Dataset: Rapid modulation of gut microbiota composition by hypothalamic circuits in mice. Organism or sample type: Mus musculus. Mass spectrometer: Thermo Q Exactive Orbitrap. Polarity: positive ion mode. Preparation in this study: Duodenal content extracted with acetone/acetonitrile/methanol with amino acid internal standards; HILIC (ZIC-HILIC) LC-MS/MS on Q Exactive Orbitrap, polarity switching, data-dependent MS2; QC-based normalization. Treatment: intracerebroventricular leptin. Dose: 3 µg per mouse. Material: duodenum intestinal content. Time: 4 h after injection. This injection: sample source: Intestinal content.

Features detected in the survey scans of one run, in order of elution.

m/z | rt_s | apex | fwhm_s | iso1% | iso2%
408.311 | 366 | 2.7e5 | 16 | - | -
158.154 | 366 | 2.1e5 | 13 | - | -
310.310 | 366 | 1.8e5 | 16 | - | -
125.107 | 366 | 9.8e4 | 20 | - | -
340.223 | 366 | 7.1e4 | 13 | - | -
88.132 | 366 | 4.5e4 | 20 | - | -
109.072 | 366 | 4.3e4 | 193 | - | -
132.102 | 370 | 1.4e6 | 26 | - | -
180.102 | 370 | 9.6e5 | 13 | - | -
88.115 | 370 | 9.3e5 | 20 | - | -
149.107 | 370 | 4.6e5 | 16 | - | -
322.176 | 370 | 1.1e5 | 16 | - | -
343.197 | 370 | 1.1e5 | 13 | - | -
478.316 | 370 | 7.8e4 | 36 | - | -
92.037 | 370 | 5.6e4 | 13 | - | -
227.139 | 370 | 4.7e4 | 26 | - | -
142.123 | 373 | 7.4e5 | 20 | 10 | -
282.279 | 373 | 7.3e5 | 13 | - | -
200.164 | 373 | 5.9e5 | 20 | 9 | -
88.091 | 373 | 2.0e5 | 13 | - | -
330.238 | 373 | 1.9e5 | 10 | - | -
130.109 | 373 | 1.2e5 | 26 | - | -
130.123 | 373 | 6.8e4 | 16 | - | -
471.354 | 373 | 5.2e4 | 16 | - | -
141.113 | 373 | 5.1e4 | 16 | - | -
456.332 | 376 | 1.9e6 | 20 | 27 | -
130.159 | 376 | 1.2e6 | 20 | 10 | -
157.142 | 376 | 1.2e6 | 10 | - | -
144.138 | 376 | 1.1e6 | 10 | - | -
146.980 | 376 | 1.0e6 | 23 | - | -
298.274 | 376 | 6.4e5 | 16 | 23 | -
72.081 | 376 | 4.7e5 | 40 | 7 | -
60.081 | 376 | 2.1e5 | 43 | - | -
149.149 | 376 | 1.7e5 | 13 | - | -
280.263 | 376 | 1.2e5 | 23 | - | -
444.368 | 376 | 9.3e4 | 23 | - | -
544.311 | 376 | 8.5e4 | 16 | - | -
226.144 | 376 | 8.1e4 | 16 | - | -
103.955 | 376 | 7.5e4 | 13 | - | -
372.274 | 376 | 6.5e4 | 26 | - | -
454.316 | 379 | 1.8e6 | 13 | 27 | -
286.201 | 379 | 7.5e5 | 13 | 14 | -
263.142 | 379 | 3.7e5 | 13 | - | -
476.301 | 379 | 2.8e5 | 13 | - | -
286.274 | 379 | 2.7e5 | 13 | - | -
110.020 | 379 | 2.5e5 | 26 | - | -
83.080 | 379 | 2.5e5 | 33 | - | -
442.316 | 379 | 2.0e5 | 10 | - | -
382.258 | 379 | 1.5e5 | 16 | - | -
160.144 | 379 | 1.3e5 | 13 | - | -
442.352 | 383 | 1.2e6 | 13 | 24 | -
274.201 | 383 | 9.7e5 | 13 | - | -
60.045 | 383 | 7.7e5 | 26 | - | -
350.207 | 383 | 5.7e5 | 16 | - | -
230.175 | 383 | 5.5e5 | 13 | - | -
416.301 | 383 | 2.4e5 | 10 | - | -
356.243 | 383 | 1.8e5 | 10 | - | -
213.123 | 383 | 1.5e5 | 26 | - | -
172.133 | 383 | 1.1e5 | 16 | - | -
70.065 | 383 | 1.1e5 | 26 | - | -
95.063 | 383 | 5.2e4 | 33 | - | -
122.092 | 386 | 1.5e6 | 13 | - | -
398.290 | 386 | 1.4e6 | 10 | 23 | -
164.074 | 386 | 9.0e5 | 13 | - | -
218.113 | 386 | 6.3e5 | 13 | - | -
302.214 | 386 | 6.2e5 | 13 | - | -
363.133 | 386 | 5.1e5 | 13 | - | -
774.543 | 386 | 5.0e5 | 13 | 45 | -
416.337 | 386 | 4.4e5 | 13 | - | -
142.086 | 386 | 4.0e5 | 16 | - | -
122.059 | 386 | 3.2e5 | 13 | - | -
201.087 | 386 | 2.1e5 | 10 | 23 | -
307.176 | 386 | 1.8e5 | 13 | - | -
414.285 | 386 | 1.7e5 | 13 | - | -
804.588 | 386 | 1.7e5 | 13 | - | -
316.321 | 386 | 8.0e4 | 16 | - | -
410.290 | 386 | 7.4e4 | 13 | - | -
83.076 | 386 | 5.3e4 | 46 | - | -
413.311 | 386 | 4.9e4 | 30 | - | -
208.133 | 386 | 4.9e4 | 23 | - | -
776.559 | 389 | 1.8e6 | 13 | 44 | -
118.086 | 389 | 1.3e6 | 27 | - | -
147.100 | 389 | 1.3e6 | 13 | - | -
426.285 | 389 | 1.2e6 | 10 | - | -
103.054 | 389 | 9.7e5 | 13 | - | -
123.094 | 389 | 9.5e5 | 13 | - | -
144.081 | 389 | 9.0e5 | 13 | 10 | -
74.060 | 389 | 4.4e5 | 23 | - | -
83.081 | 389 | 4.2e5 | 23 | - | -
780.589 | 389 | 4.1e5 | 17 | 49 | -
458.348 | 389 | 3.5e5 | 10 | - | -
79.054 | 389 | 3.1e5 | 13 | - | -
201.123 | 389 | 2.8e5 | 13 | - | -
105.074 | 389 | 2.4e5 | 10 | - | -
224.095 | 389 | 2.3e5 | 13 | - | -
412.269 | 389 | 2.3e5 | 20 | 31 | -
392.254 | 389 | 1.7e5 | 13 | - | -
547.341 | 389 | 1.4e5 | 13 | - | -
258.206 | 389 | 1.4e5 | 13 | - | -
330.227 | 389 | 1.1e5 | 13 | - | -
638.390 | 389 | 9.7e4 | 16 | - | -
410.253 | 389 | 9.5e4 | 23 | - | -
342.238 | 389 | 8.0e4 | 26 | - | -
91.058 | 389 | 4.3e4 | 23 | - | -
400.269 | 393 | 1.5e6 | 13 | 19 | -
316.212 | 393 | 5.7e5 | 10 | - | -
790.538 | 393 | 5.2e5 | 10 | - | -
300.199 | 393 | 4.2e5 | 17 | - | -
485.287 | 393 | 2.4e5 | 10 | - | -
379.295 | 393 | 1.9e5 | 10 | - | -
438.321 | 393 | 1.7e5 | 17 | - | -
165.102 | 393 | 1.4e5 | 20 | - | -
806.604 | 393 | 1.3e5 | 17 | - | -
150.077 | 393 | 1.2e5 | 30 | - | -
468.368 | 393 | 1.1e5 | 10 | - | -
470.384 | 393 | 9.9e4 | 23 | - | -
82.053 | 393 | 6.3e4 | 69 | - | -
288.289 | 393 | 6.1e4 | 20 | - | -
222.135 | 393 | 4.3e4 | 72 | - | -
61.048 | 393 | 4.2e4 | 56 | - | -
156.102 | 393 | 4.1e4 | 40 | - | -
764.522 | 396 | 1.4e6 | 13 | 50 | -
766.537 | 396 | 1.4e6 | 13 | 46 | -
443.322 | 396 | 1.9e5 | 17 | - | -
344.243 | 396 | 1.7e5 | 13 | - | -
782.568 | 396 | 1.0e5 | 13 | - | -
358.270 | 399 | 1.7e6 | 13 | 19 | -
298.114 | 399 | 8.7e5 | 10 | - | -
542.293 | 399 | 4.0e5 | 10 | - | -
728.557 | 399 | 3.0e5 | 10 | 36 | -
782.604 | 399 | 2.3e5 | 13 | 41 | -
332.206 | 399 | 1.8e5 | 13 | - | -
274.183 | 399 | 1.7e5 | 13 | - | -
83.071 | 399 | 7.7e4 | 59 | - | -
84.060 | 399 | 5.3e4 | 33 | - | -
700.527 | 403 | 5.9e5 | 13 | - | -
440.337 | 403 | 3.5e5 | 23 | 26 | -
251.139 | 403 | 1.9e5 | 10 | - | -
796.584 | 403 | 1.5e5 | 17 | 62 | -
374.254 | 403 | 1.5e5 | 17 | - | -
702.540 | 403 | 1.2e5 | 13 | - | -
302.207 | 403 | 8.9e4 | 17 | - | -
258.170 | 403 | 7.9e4 | 17 | - | -
738.506 | 403 | 7.7e4 | 13 | - | -
153.041 | 403 | 5.9e4 | 23 | - | -
179.118 | 403 | 5.0e4 | 20 | - | -
251.069 | 403 | 5.0e4 | 20 | - | -
316.223 | 406 | 1.8e5 | 16 | - | -
730.537 | 406 | 1.7e5 | 10 | - | -
758.568 | 406 | 1.1e5 | 16 | - | -
730.572 | 406 | 9.4e4 | 16 | - | -
444.368 | 409 | 4.2e5 | 17 | 24 | -
455.322 | 409 | 3.4e5 | 23 | - | -
414.321 | 409 | 2.0e5 | 13 | 30 | -
60.045 | 413 | 1.2e6 | 13 | - | -
118.086 | 413 | 1.1e6 | 23 | - | -
384.274 | 413 | 8.6e5 | 13 | - | -
386.290 | 413 | 7.5e5 | 13 | 23 | -
388.305 | 413 | 4.6e5 | 16 | - | -
772.584 | 413 | 4.2e5 | 13 | 42 | -
412.305 | 413 | 2.8e5 | 10 | - | -
880.590 | 413 | 2.1e5 | 13 | 71 | -
143.126 | 413 | 2.0e5 | 13 | - | -
100.112 | 413 | 1.8e5 | 13 | - | -
61.029 | 413 | 1.5e5 | 46 | - | -
83.044 | 413 | 5.8e4 | 20 | - | -
84.057 | 416 | 1.4e6 | 105 | - | -
100.076 | 416 | 1.4e6 | 36 | - | -
462.267 | 416 | 9.4e5 | 19 | 34 | -
536.325 | 416 | 7.5e5 | 26 | 21 | -
372.238 | 416 | 6.9e5 | 10 | 25 | -
392.254 | 416 | 4.2e5 | 10 | - | -
852.559 | 416 | 2.6e5 | 13 | - | -
85.084 | 416 | 2.5e5 | 118 | - | -
133.330 | 416 | 2.3e5 | 26 | - | -
443.323 | 416 | 2.3e5 | 13 | 31 | -
519.299 | 416 | 1.8e5 | 16 | - | -
216.159 | 416 | 8.5e4 | 23 | - | -
244.154 | 416 | 7.7e4 | 16 | - | -
133.580 | 416 | 7.0e4 | 23 | - | -
226.658 | 416 | 6.8e4 | 23 | - | -
561.357 | 416 | 6.4e4 | 16 | - | -
167.056 | 416 | 6.2e4 | 78 | - | -
87.055 | 416 | 5.4e4 | 59 | - | -
174.124 | 419 | 2.4e5 | 16 | - | -
534.345 | 419 | 1.5e5 | 19 | - | -
489.307 | 419 | 1.3e5 | 16 | - | -
533.391 | 419 | 1.2e5 | 19 | - | -
533.653 | 419 | 8.3e4 | 26 | - | -
480.277 | 422 | 1.6e6 | 23 | 28 | -
533.359 | 422 | 4.6e5 | 26 | 40 | -
379.295 | 422 | 3.5e5 | 10 | - | -
70.065 | 422 | 2.2e5 | 13 | - | -
402.284 | 422 | 1.5e5 | 16 | - | -
138.041 | 426 | 1.5e6 | 13 | - | -
162.058 | 426 | 1.0e6 | 13 | - | -
60.045 | 426 | 9.7e5 | 29 | - | -
130.050 | 426 | 6.9e5 | 78 | - | -
531.309 | 426 | 6.1e5 | 13 | 34 | -
113.034 | 426 | 5.9e5 | 16 | - | -
